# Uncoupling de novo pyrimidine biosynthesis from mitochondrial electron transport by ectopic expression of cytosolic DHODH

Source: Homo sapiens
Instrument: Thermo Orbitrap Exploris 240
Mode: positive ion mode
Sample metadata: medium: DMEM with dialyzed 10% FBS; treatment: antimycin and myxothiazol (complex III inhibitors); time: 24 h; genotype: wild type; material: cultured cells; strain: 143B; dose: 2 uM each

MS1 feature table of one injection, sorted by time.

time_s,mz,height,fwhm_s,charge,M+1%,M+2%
1286,85.076,5.3e5,4,-,-,-
1286,103.087,2.3e5,4,-,-,-
1286,98.071,1.3e5,4,-,-,-
1289,171.113,1.1e6,12,-,-,-
1289,171.149,4.9e5,32,-,-,-
1290,194.085,3.8e5,9,-,-,-
1298,171.149,5.1e5,22,-,-,-
1300,85.076,4.5e5,4,-,-,-
1300,103.087,1.7e5,5,-,-,-
1300,98.071,1.5e5,4,-,-,-
1301,171.113,1.1e6,8,-,-,-
1304,194.084,3.9e5,11,-,-,-
1307,194.085,3.7e5,5,-,-,-
1309,171.113,1.1e6,13,-,-,-
1310,130.159,2.0e5,101,-,-,-
1311,128.954,4.9e5,23,-,-,-
1313,194.085,3.9e5,6,-,-,-
1314,85.076,3.5e5,4,-,-,-
1314,98.071,1.6e5,4,-,-,-
1314,103.087,1.4e5,4,-,-,-
1315,199.180,9.4e4,497,-,-,-
1321,104.071,9.3e5,36,-,-,-
1321,234.077,5.5e5,240,-,-,-
1321,194.085,4.2e5,8,-,-,-
1325,194.085,4.1e5,12,-,-,-
1329,171.113,1.2e6,14,-,-,-
1329,128.954,4.7e5,6,-,-,-
1335,85.076,4.9e5,4,-,-,-
1335,128.954,4.5e5,6,-,-,-
1335,103.087,2.1e5,4,-,-,-
1335,98.071,1.3e5,4,-,-,-
1337,194.085,4.0e5,3,-,-,-
1342,104.071,9.7e5,22,-,-,-
1342,194.085,4.0e5,6,-,-,-
1343,171.113,1.2e6,15,-,-,-
1343,128.954,4.6e5,7,-,-,-
1344,234.077,6.1e5,24,-,-,-
1348,128.954,4.6e5,7,-,-,-
1349,194.085,4.1e5,16,-,-,-
1350,104.071,1.0e6,10,-,-,-
1356,171.149,4.9e5,59,-,-,-
1359,85.076,5.4e5,5,-,-,-
1359,103.087,2.0e5,5,-,-,-
1360,98.071,2.1e5,5,-,-,-
1364,104.071,9.9e5,11,-,-,-
1372,234.077,6.6e5,27,-,-,-
1373,194.085,4.1e5,12,-,-,-
1374,171.113,1.2e6,9,-,-,-
1376,104.071,1.1e6,13,-,-,-
